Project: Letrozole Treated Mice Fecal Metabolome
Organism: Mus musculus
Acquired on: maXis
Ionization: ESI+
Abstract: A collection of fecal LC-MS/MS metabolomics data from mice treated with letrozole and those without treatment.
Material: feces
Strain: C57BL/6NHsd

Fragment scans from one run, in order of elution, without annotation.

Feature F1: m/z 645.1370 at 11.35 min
99.0745(1711)
115.0701(1322)
117.0874(10000)
157.1192(3066)
175.1297(8130)
186.1187(2673)
233.1724(7495)
244.1645(3054)
273.1949(1971)
291.2148(1652)
302.2070(1509)
331.2070(1736)
342.2173(1729)
371.2380(1517)
387.2328(1315)
389.2501(4487)
429.2806(2106)
438.2879(2365)
445.2778(1781)
447.2911(6465)
448.2974(1940)
467.3052(1849)
505.3344(6147)
506.3419(1935)
563.3749(3794)
564.3787(1416)
621.4180(5054)
642.1715(1619)

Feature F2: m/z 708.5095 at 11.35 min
115.0710(435)
117.0862(1099)
157.1197(517)
175.1303(533)
233.1721(1019)
365.1344(10000)
366.1364(1592)
367.1342(433)

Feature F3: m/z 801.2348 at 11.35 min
99.0781(1439)
108.0828(2976)
115.0716(1543)
117.0877(6040)
133.0829(1549)
157.1193(5938)
159.1378(1504)
175.1298(5303)
176.1326(1683)
177.1080(2539)
197.1108(1677)
215.1446(1658)
226.9479(2590)
233.1713(10000)
234.1761(2250)
291.2169(3098)
349.2616(1742)
350.2585(1427)
371.2458(1498)
427.8063(1722)
430.9200(1683)
447.2888(2443)
505.3369(1864)
621.4185(1536)
737.5082(1819)
795.5485(1433)
796.5583(1600)
801.2446(1484)

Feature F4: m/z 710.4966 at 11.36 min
115.0720(522)
117.0875(708)
157.1208(606)
175.1287(1387)
233.1706(891)
291.2144(437)
337.1001(411)
365.1357(10000)
366.1391(3750)
367.1364(771)
405.2417(406)
447.2968(442)
504.3359(401)
505.3224(495)
637.4178(485)

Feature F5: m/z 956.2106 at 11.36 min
117.0873(10000)
157.1197(6772)
158.1228(2869)
173.1140(2357)
175.1296(7061)
186.1224(3179)
204.1537(3679)
215.1492(6011)
233.1694(7358)
244.1656(2345)
270.7071(3298)
273.1820(3120)
274.1862(2393)
291.2189(3928)
302.2015(4656)
328.7523(4561)
351.2484(2512)
367.2644(2976)
389.2565(3584)
447.2930(2322)
465.3386(3477)
500.3879(2500)
503.3754(2250)
679.4531(3345)
737.4973(2417)
795.5432(3464)
853.5872(4238)
956.2065(6738)

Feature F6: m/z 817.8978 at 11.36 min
99.0764(3875)
115.0709(5493)
117.0869(9497)
118.0913(1550)
133.0813(2666)
157.1172(6333)
175.1308(10000)
195.1047(2184)
197.1114(2146)
215.1565(1598)
233.1725(5322)
291.2174(2996)
306.2098(1777)
331.2315(1522)
371.2355(1899)
381.2441(2769)
383.2606(1598)
387.2396(1560)
391.2315(2334)
407.3006(1815)
447.2769(1843)
448.2942(1786)
468.8002(1682)
554.3651(1862)
815.5775(3459)
815.6969(1919)
815.9055(3035)
817.8973(1947)

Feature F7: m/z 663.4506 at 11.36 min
99.0770(2130)
115.0711(2895)
117.0873(3531)
157.1001(2795)
175.1308(4248)
186.1251(2807)
219.1628(1998)
233.1707(3362)
291.2156(2205)
313.1981(1860)
331.2064(2054)
371.2252(1915)
375.2395(1935)
376.2398(1923)
380.2455(2331)
402.2590(2864)
409.2633(3260)
431.2869(3624)
433.2747(4417)
447.2915(5919)
460.3018(2387)
467.3074(1979)
505.3341(2821)
525.3447(2695)
563.3731(3493)
607.4088(1879)
621.4268(3662)
663.4517(10000)

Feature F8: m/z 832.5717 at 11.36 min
99.0742(3689)
115.0717(6665)
117.0879(10000)
157.1178(7676)
159.1380(2075)
175.0916(2363)
175.1302(7559)
176.1327(1825)
191.1257(2881)
195.1463(3103)
215.1631(3728)
223.1392(1969)
226.9477(1882)
233.1723(5371)
238.1461(1805)
244.1609(1825)
253.1562(1797)
291.2205(3650)
362.9299(1805)
505.3318(2008)
534.3121(1738)
563.3599(2152)
637.4136(1902)
778.5352(2008)
830.2456(1892)
830.5904(2969)
830.9201(2363)
832.5722(2747)

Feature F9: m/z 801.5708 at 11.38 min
115.0708(3340)
117.0866(3601)
133.0830(2188)
157.1184(2344)
159.1342(1494)
175.1299(10000)
186.1188(1964)
194.1186(1044)
215.1629(1248)
216.1298(977)
233.1717(3782)
235.1647(1010)
244.1623(1698)
290.7192(1025)
291.2101(1300)
302.2033(1082)
337.2424(1072)
349.2613(2556)
409.2674(987)
430.9162(1039)
447.2891(2002)
505.3349(1423)
637.4136(1343)
719.5031(987)
737.4977(1504)
779.5413(1153)
795.5503(1238)
801.5706(1992)

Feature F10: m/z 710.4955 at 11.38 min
115.0715(706)
117.0859(1207)
157.1184(1112)
175.1297(817)
215.1417(503)
233.1737(1016)
365.1340(10000)
366.1387(3162)

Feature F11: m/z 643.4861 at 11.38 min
108.0808(1691)
115.0721(1957)
117.0864(6758)
157.1190(3491)
175.1300(9072)
186.1219(1975)
215.1474(1613)
233.1727(10000)
234.1742(1844)
244.1655(2017)
251.1804(1665)
291.2126(3176)
313.2003(2979)
371.2403(1470)
389.2505(5337)
390.2491(1807)
409.2707(1826)
429.2905(1571)
438.2944(1680)
445.2732(1406)
447.2961(6548)
448.2962(1586)
467.3080(1493)
496.3237(1381)
503.3218(1830)
505.3347(5908)
563.3762(4126)
621.4199(4639)

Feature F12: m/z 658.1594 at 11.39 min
115.0704(1919)
117.0867(10000)
157.1206(5601)
175.1300(8447)
186.1235(1776)
215.1426(1864)
215.1604(1528)
226.9501(1627)
233.1729(9033)
234.1718(1924)
273.1890(1600)
291.2176(4685)
302.2074(1677)
389.2457(3452)
433.2793(2864)
445.2734(1539)
447.2929(3987)
448.2950(1930)
467.3050(1594)
488.3259(1533)
489.3206(1622)
491.3153(2942)
505.3336(3848)
525.3514(1600)
549.3607(2634)
563.3750(2029)
607.4015(2188)
621.4185(2754)

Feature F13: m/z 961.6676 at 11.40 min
87.0383(1464)
115.0712(1233)
117.0860(3368)
157.1199(2224)
175.1291(2662)
186.1199(1648)
233.1723(2200)
244.1673(1702)
273.1865(3332)
302.2097(2568)
302.7094(1043)
389.2515(1281)
447.2884(1138)
505.3456(1305)
563.3985(1198)
621.4251(1215)
622.4223(1061)
679.4584(2805)
737.5002(1654)
738.4943(1215)
795.5383(1518)
853.5840(1625)
958.1827(5878)
958.6901(10000)
959.1848(5172)
959.7037(2924)
960.1628(1684)
961.6655(7685)

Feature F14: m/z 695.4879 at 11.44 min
115.0698(5854)
117.0869(10000)
147.0964(3323)
157.1199(8550)
175.1311(9800)
186.1197(2272)
215.1606(2142)
223.1553(2443)
226.9492(2932)
233.1734(5806)
244.1610(2083)
291.2148(5444)
308.1847(2764)
337.1024(3713)
349.2588(2412)
367.2681(2021)
381.1103(3123)
389.2619(2142)
395.2569(1962)
447.2890(4165)
453.2903(1992)
477.3009(4314)
505.3420(3254)
535.3524(2472)
593.3871(3804)
621.4193(3513)
651.4212(3203)
679.4674(2362)

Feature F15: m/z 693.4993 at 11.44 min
99.0744(2262)
115.0729(2637)
117.0856(6626)
157.1207(2126)
175.1310(10000)
179.1147(1691)
205.1481(1586)
216.9171(1683)
233.1734(6035)
263.1837(1855)
277.2147(1720)
288.1931(1750)
361.2182(2568)
365.1308(1796)
389.2511(2179)
419.2664(2224)
424.2761(1533)
447.2934(1879)
477.3132(1646)
503.3195(1631)
505.3367(1646)
507.3684(1555)
535.3435(1525)
563.3806(2051)
621.4225(3027)
648.4466(1615)
651.4291(1586)
679.4547(1615)

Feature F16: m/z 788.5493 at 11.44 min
87.0400(1934)
99.0730(1915)
115.0714(3254)
117.0869(9810)
157.1185(9121)
175.1301(10000)
176.1327(1781)
186.1267(2150)
195.1440(2537)
215.1599(2959)
226.9458(2158)
233.1711(6357)
234.1790(2482)
235.1577(1942)
263.1825(1699)
276.1479(1709)
291.2200(4910)
331.2444(1996)
349.2600(1627)
445.2336(4695)
473.3397(1744)
505.3321(3022)
538.3696(1637)
563.3801(1771)
621.4167(1646)
651.4221(2798)
652.4401(1816)
785.5579(1862)

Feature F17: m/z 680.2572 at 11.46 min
337.1039(4338)
338.1069(1118)
365.1356(10000)
366.1404(2253)

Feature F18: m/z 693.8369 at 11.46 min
87.0399(2510)
115.0725(2588)
117.0869(10000)
157.1179(5112)
159.1365(2896)
175.1315(9497)
176.1363(1799)
197.1228(1707)
226.9502(2151)
233.1720(8467)
234.1770(1993)
291.2187(3877)
337.1031(2573)
361.2221(3025)
371.2466(1642)
389.2542(2595)
447.2915(3569)
477.3078(2279)
482.3117(1627)
489.3130(1642)
505.3332(3455)
535.3466(1957)
561.3482(2201)
563.3798(2803)
621.4276(2114)
651.4332(1757)
679.4764(2279)
680.4724(1592)

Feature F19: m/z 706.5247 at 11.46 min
115.0712(441)
117.0869(1052)
157.1197(775)
175.1309(1449)
233.1718(1359)
365.1352(10000)
366.1405(2046)
389.2588(451)
563.3834(415)
579.3725(424)

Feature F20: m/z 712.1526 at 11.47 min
99.0784(4052)
115.0716(3710)
117.0861(7986)
157.1196(5163)
175.1307(6774)
186.1226(5629)
209.1400(2367)
233.1710(9172)
247.8264(2615)
291.2191(3873)
337.1013(3120)
365.1382(6226)
366.1410(6855)
367.1371(5656)
389.2493(4043)
405.2477(2663)
438.2925(2615)
447.2905(3167)
475.3086(2864)
503.3261(3360)
505.3289(3873)
521.3309(2995)
533.3464(2615)
563.3824(3717)
621.4217(3059)
637.4140(3455)
680.4754(3072)
712.1502(10000)

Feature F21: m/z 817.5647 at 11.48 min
87.0394(2756)
89.0548(1436)
99.0764(2338)
101.0912(1709)
115.0732(4607)
117.0871(6440)
133.0836(2617)
157.1183(5078)
175.1299(10000)
177.1090(2421)
186.1218(1818)
197.1134(1753)
215.1612(1830)
233.1740(8398)
253.1585(1671)
291.2138(2942)
333.1907(1505)
371.2246(1906)
407.2962(1442)
415.2527(1455)
505.3430(1487)
563.4000(1525)
621.4117(2026)
679.4677(1906)
795.5628(2274)
797.5281(1512)
815.9194(2458)
817.5626(3406)

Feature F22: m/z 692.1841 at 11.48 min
99.0777(1573)
115.0733(3601)
117.0871(3679)
157.1231(1348)
173.1114(1749)
175.1311(7949)
186.1237(1716)
206.1360(1600)
215.1458(1833)
233.1721(10000)
263.1841(1309)
291.2173(3076)
337.1051(1995)
349.2543(1871)
389.2451(1516)
419.2631(2073)
447.2864(1871)
453.2914(1354)
482.3147(1464)
535.3408(2008)
563.3763(1969)
564.3808(1879)
607.4020(1289)
621.4094(2253)
622.4290(1658)
651.4282(2935)
679.4587(2617)
680.4578(1418)

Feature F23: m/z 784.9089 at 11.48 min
99.0767(3772)
117.0882(10000)
133.0795(3027)
157.1192(5420)
175.1298(9399)
215.1643(1614)
233.1725(6338)
234.1773(1752)
235.1582(1656)
249.1695(1500)
255.1528(1960)
291.2164(6650)
337.1034(3782)
361.2160(1978)
407.3064(1405)
445.2247(3079)
461.2926(1743)
500.3489(1700)
505.3374(1327)
532.3738(2974)
591.3654(1509)
611.4105(1449)
637.4076(1388)
681.4415(2012)
682.4623(1414)
763.5302(1431)
764.5432(1578)
765.5320(1578)

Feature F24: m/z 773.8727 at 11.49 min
99.0766(3315)
115.0702(3003)
117.0866(9131)
157.1202(7217)
159.1338(2354)
173.1157(2014)
175.1318(10000)
176.1294(3096)
179.1135(2225)
226.9478(3928)
233.1719(5430)
251.1901(2683)
266.1776(2666)
273.2007(1932)
291.2174(3608)
425.3130(2032)
429.2821(2289)
433.2804(3223)
438.2803(2271)
447.2934(2152)
621.4319(1831)
622.4542(2170)
679.4630(2069)
723.4866(1849)
737.4984(1959)
737.5372(1904)
753.4894(1959)
771.5516(2152)

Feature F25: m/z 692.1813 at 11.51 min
108.0805(1583)
115.0708(3157)
117.0861(7085)
157.1192(4983)
175.1303(10000)
176.1325(926)
186.1215(1720)
226.9492(1411)
231.1588(1376)
233.1714(5249)
291.2135(1786)
331.2096(1182)
365.1339(975)
389.2478(1685)
419.2595(2284)
447.2866(2429)
460.2999(1001)
477.3008(2355)
505.3275(2703)
533.3461(944)
535.3456(1578)
563.3710(1327)
569.3809(934)
593.3920(1010)
621.4183(2063)
651.4261(1539)
679.4578(1914)
680.4553(1442)

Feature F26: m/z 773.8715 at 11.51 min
99.0768(1805)
115.0712(2690)
117.0855(1917)
133.0830(1053)
157.1198(1842)
175.1298(10000)
197.1104(1307)
206.1389(1398)
215.1416(1917)
226.9425(969)
233.1735(3000)
249.1663(1572)
264.1780(1053)
266.1762(974)
291.2163(1133)
407.3004(1180)
419.2644(1048)
433.2855(1450)
438.2880(1165)
447.2939(1552)
505.3382(1429)
519.8412(1641)
563.3699(1059)
665.4431(2197)
681.4435(1127)
723.4942(1393)
737.5132(2281)
773.8744(1011)

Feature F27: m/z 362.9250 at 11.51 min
77.0336(512)
90.9720(1531)
105.0294(10000)
106.0318(1471)
159.0742(500)
163.0720(2971)
219.0596(579)
224.1131(410)
277.1748(482)
296.1315(440)
303.1571(458)
320.1460(488)
332.7508(410)

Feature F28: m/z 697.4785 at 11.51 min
115.0715(2225)
117.0894(6385)
157.1199(4560)
175.1299(3748)
176.1331(2624)
197.1139(5424)
226.9494(4648)
233.1713(6038)
291.2132(3565)
337.1061(3310)
389.2442(2353)
395.2456(2033)
419.2615(2089)
453.2927(3764)
482.3105(3021)
482.8115(2033)
505.3380(2455)
511.3257(2766)
535.3429(2185)
554.8707(2169)
563.3710(2495)
593.3833(2153)
621.4171(2951)
651.4270(2895)
679.4540(2495)
680.4517(2041)
695.4880(2376)
697.4694(10000)

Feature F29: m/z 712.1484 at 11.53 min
99.0744(2237)
115.0716(2579)
117.0879(4321)
157.1191(6196)
165.0927(2227)
175.1301(7441)
209.1336(2132)
215.1633(2282)
233.1710(5251)
252.1604(1896)
291.2116(2084)
347.2037(2084)
365.1319(7716)
366.1379(5020)
367.1400(1907)
389.2544(3951)
438.2871(2524)
446.2866(2716)
447.2928(2916)
463.2849(1885)
475.3015(1675)
504.3347(1995)
505.3324(3874)
521.3304(2205)
533.3406(2154)
563.3774(1956)
679.4553(2943)
712.1493(10000)

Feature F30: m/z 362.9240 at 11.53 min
90.9737(884)
105.0288(10000)
106.0312(1148)
163.0725(3740)
164.0698(512)
164.9093(743)
174.9913(578)
193.0786(537)
199.1628(644)
320.1634(677)

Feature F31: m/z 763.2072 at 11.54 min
99.0776(3105)
101.0913(2847)
115.0725(2532)
117.0882(4900)
147.0969(1898)
157.1191(5264)
159.1344(1937)
175.1321(8169)
186.1224(2944)
215.1514(2349)
233.1729(10000)
244.1626(3777)
291.2163(3337)
302.2102(2119)
337.1031(2196)
380.2441(2062)
389.2543(1995)
407.2985(2004)
445.2337(3250)
447.2903(3328)
496.3282(3010)
505.3356(3826)
506.3418(2349)
563.3745(2935)
621.4268(2810)
737.5025(3835)
760.1954(2072)
760.5096(5303)

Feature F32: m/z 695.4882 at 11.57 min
99.0768(3259)
115.0722(3621)
117.0872(9531)
157.1183(7656)
175.1288(10000)
186.1216(4524)
215.1443(2864)
233.1724(8086)
244.1667(4277)
291.2137(5269)
361.2205(3564)
381.1116(2197)
389.2517(3149)
419.2591(4182)
447.2922(5156)
453.2911(2944)
477.3027(3625)
482.3125(2289)
505.3356(3313)
511.3345(2766)
535.3442(3403)
563.3719(4055)
593.3897(4656)
621.4218(5195)
651.4297(4021)
679.4594(4717)
680.4631(2294)
695.4829(2178)

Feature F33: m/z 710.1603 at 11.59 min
115.0713(776)
117.0863(1561)
118.0897(611)
157.1186(872)
175.1292(1555)
186.1202(710)
215.1439(657)
233.1711(1844)
273.1847(543)
291.2162(798)
347.2036(729)
349.2569(557)
365.1341(10000)
366.1414(2874)
389.2454(672)
424.2814(461)
446.2805(526)
447.2933(671)
505.3345(609)
521.3300(429)
579.3776(484)
621.4224(419)
637.4054(494)
679.4626(447)
695.4710(440)

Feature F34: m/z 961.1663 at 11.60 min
99.0762(1415)
115.0728(1229)
117.0882(3535)
159.1341(1500)
175.1291(2300)
186.1198(3027)
215.1405(1110)
233.1716(2856)
234.1751(1124)
235.1767(1375)
244.1628(3132)
273.1893(1957)
331.2234(1481)
349.2670(1216)
389.2568(1315)
447.2941(1653)
448.3009(1110)
505.3337(1355)
621.4113(1421)
679.4543(1672)
737.4921(1071)
795.5336(1064)
796.5737(1382)
853.5795(1785)
958.1788(6548)
958.6858(6787)
959.1923(6694)
961.1667(10000)

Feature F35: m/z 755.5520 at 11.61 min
87.0384(2050)
101.0916(2108)
115.0706(4299)
117.0882(5420)
118.0886(1112)
157.1187(5596)
175.1295(10000)
186.1237(2957)
215.1618(2185)
223.1396(1356)
233.1695(7603)
235.1487(1131)
244.1554(1176)
251.1766(1266)
291.2088(2854)
349.2586(1799)
350.2638(1086)
405.2429(1118)
424.2631(1144)
425.3096(1266)
439.7783(1086)
445.2346(1254)
463.2884(1549)
463.3289(1240)
473.3046(1157)
535.3428(1105)
621.4132(1683)
665.4349(1060)

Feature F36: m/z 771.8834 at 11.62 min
87.0411(1787)
99.0749(3550)
115.0704(4092)
117.0862(6646)
133.0819(2544)
157.1183(5547)
175.1299(10000)
177.1063(2747)
186.1224(2172)
215.1420(2148)
226.9474(2793)
231.1493(1897)
233.1725(7891)
235.1571(1525)
259.1610(1356)
273.1842(1350)
288.1904(1455)
291.2151(4319)
389.2454(1869)
400.2959(1554)
430.9113(1396)
447.2889(1537)
504.3273(1379)
505.3318(1624)
537.3213(1589)
621.4101(1938)
623.4045(1705)
679.4542(1432)

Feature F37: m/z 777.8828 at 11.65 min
99.0763(1674)
115.0718(5938)
117.0858(4590)
157.1183(2930)
159.1350(1195)
175.1302(2698)
176.1303(1592)
197.1119(1318)
215.1643(2418)
226.9466(3196)
233.1681(3818)
234.1720(1613)
242.1852(1660)
255.1551(1305)
331.2218(1345)
426.3032(1216)
431.7884(1168)
433.2766(1271)
447.2907(2527)
621.4222(1558)
679.4609(2015)
724.4915(1476)
725.4664(1510)
774.8588(4666)
775.1918(10000)
775.5248(5439)
775.8463(3962)
776.1913(1257)

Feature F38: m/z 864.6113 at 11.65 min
99.0795(1422)
115.0723(1576)
117.0865(2410)
133.0858(2217)
157.1185(2671)
159.1320(1035)
175.1295(10000)
176.1349(1476)
205.1403(1008)
226.9484(1849)
233.1722(2510)
234.1776(1582)
239.1521(961)
261.1696(961)
285.1869(1055)
291.2116(1008)
313.2268(1322)
323.8717(888)
349.2624(1349)
409.8630(895)
618.4316(995)
706.4818(955)
707.4525(1028)
755.4839(1021)
764.5230(1141)
850.5876(888)
851.5626(908)
862.9339(1455)

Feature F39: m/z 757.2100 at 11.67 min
99.0762(2490)
115.0722(2725)
117.0867(4150)
157.1189(6060)
175.1303(9863)
176.1341(2070)
186.1185(1313)
215.1600(2812)
233.1723(10000)
234.1734(1992)
244.1647(3223)
251.1834(2354)
273.1949(1567)
291.2129(4346)
349.2582(1953)
389.2501(2612)
407.3007(2197)
430.9143(1313)
432.2701(1309)
445.2282(2441)
447.2866(2788)
505.3286(1401)
519.3283(1309)
563.3738(1484)
621.4257(2588)
674.5007(1660)
679.4567(1592)
737.5035(1265)

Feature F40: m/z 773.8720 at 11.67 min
87.0400(2052)
99.0755(3313)
101.0913(1708)
115.0721(2725)
117.0865(10000)
133.0818(1407)
157.1192(4424)
166.1276(1963)
173.0957(1426)
175.1297(8394)
177.1116(1431)
186.1205(2321)
215.1460(3577)
233.1726(8042)
291.2157(4714)
302.2115(2052)
331.2251(1821)
363.2021(1487)
447.2914(1920)
505.3340(1440)
549.3615(1671)
563.3749(2739)
621.4228(1543)
679.4631(2136)
711.4456(1464)
723.4957(1953)
737.5057(1971)
738.5164(1398)

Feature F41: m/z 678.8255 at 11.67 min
337.1030(4956)
338.1085(916)
365.1344(10000)
366.1389(2161)

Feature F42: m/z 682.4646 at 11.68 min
337.1032(4460)
338.1061(1681)
365.1344(10000)
366.1388(3855)
367.1408(430)
682.4655(892)

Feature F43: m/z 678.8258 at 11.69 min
337.1037(5029)
338.1074(737)
365.1344(10000)
366.1369(2037)

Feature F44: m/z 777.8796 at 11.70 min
115.0726(4915)
117.0861(2837)
137.1013(1433)
157.1200(2124)
159.1357(1506)
175.1315(9912)
176.1333(1418)
179.1118(1947)
186.1210(2153)
195.1467(1764)
233.1711(3521)
291.2186(3167)
302.7041(1300)
389.2568(1815)
433.2773(1874)
467.3065(1711)
487.3260(1315)
505.3295(1499)
525.3398(2300)
607.4049(2168)
621.4261(1587)
737.5045(3167)
774.1970(1263)
774.8491(3262)
775.1844(10000)
775.5203(7695)
775.8531(7583)
776.1838(2446)

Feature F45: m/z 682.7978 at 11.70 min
117.0869(565)
175.1302(568)
337.1032(4578)
338.1056(1882)
339.1097(533)
365.1347(10000)
366.1373(4253)
367.1399(1263)
682.7938(1091)

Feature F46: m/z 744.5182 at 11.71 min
115.0720(3682)
117.0857(9565)
118.0913(2603)
157.1183(5342)
159.1346(1990)
175.1279(5586)
177.1101(2610)
186.1190(2202)
215.1426(2194)
226.9496(3665)
230.1460(1964)
233.1734(10000)
270.7055(2134)
273.1979(2228)
274.1735(2092)
337.0992(2092)
349.2574(2288)
395.2372(1837)
409.2630(2322)
472.9011(1896)
477.3035(2449)
496.8237(1921)
593.3776(2365)
621.4183(2637)
623.4002(2067)
679.4618(2118)
709.4691(2917)
737.4924(2788)

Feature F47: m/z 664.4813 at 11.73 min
99.0729(2212)
115.0714(2910)
117.0873(4690)
157.1180(2966)
175.1305(6323)
176.1326(2512)
186.1242(2426)
197.1111(2477)
215.1411(3831)
233.1715(10000)
244.1612(2419)
273.2012(2581)
291.2155(3203)
302.2055(2800)
380.2449(1941)
380.7406(1826)
389.2449(5034)
409.2670(3179)
438.7955(2102)
445.2711(1987)
447.2875(6387)
448.2903(1890)
467.3020(2966)
467.8073(2010)
505.3321(6377)
554.8718(1877)
563.3715(5908)
621.4172(5088)

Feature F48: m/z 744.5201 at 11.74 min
99.0760(2515)
115.0727(2522)
117.0868(8628)
118.0897(1857)
157.1167(4443)
159.1340(1841)
175.1273(10000)
177.1091(2529)
206.1350(2961)
226.9487(2150)
233.1740(6333)
244.1648(1727)
252.1528(1516)
273.1888(1736)
275.1389(1687)
291.2162(1938)
303.2094(1703)
337.1076(1654)
389.2440(2174)
429.2843(1963)
468.2990(2174)
521.3222(2150)
564.3737(2676)
585.3975(1630)
679.4550(2012)
681.4486(1630)
737.5008(1663)
740.4974(1525)

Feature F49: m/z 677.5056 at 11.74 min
117.0866(461)
337.1023(4585)
338.1044(708)
365.1338(10000)
366.1387(1331)

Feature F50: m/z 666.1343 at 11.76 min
87.0386(1871)
115.0704(1895)
117.0870(10000)
157.1204(4929)
175.1302(6709)
186.1210(4265)
206.1355(1758)
215.1420(2106)
226.9493(2769)
233.1720(6543)
244.1622(1976)
291.2147(3035)
302.2072(1664)
331.2184(1875)
351.2235(1750)
380.2426(1504)
389.2467(4753)
390.2467(1754)
409.2630(1879)
438.7860(1477)
447.2890(5713)
487.3186(1488)
505.3338(5811)
506.3336(2172)
525.8542(1750)
563.3724(5566)
621.4172(4094)
622.4167(1516)

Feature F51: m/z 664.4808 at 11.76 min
87.0357(2290)
115.0697(3899)
117.0876(6987)
157.1194(4050)
175.1303(9814)
186.1200(1990)
215.1407(1808)
226.9482(2170)
233.1738(7612)
244.1582(2676)
291.2128(4895)
313.1967(2327)
349.2562(3787)
351.2215(1984)
371.2379(2852)
389.2473(6816)
390.2499(2164)
409.7662(1978)
438.2812(2573)
447.2902(10000)
448.2962(2086)
467.3029(2810)
496.3289(2605)
505.3309(6450)
545.3611(2218)
563.3810(6865)
583.3941(1785)
621.4185(4219)
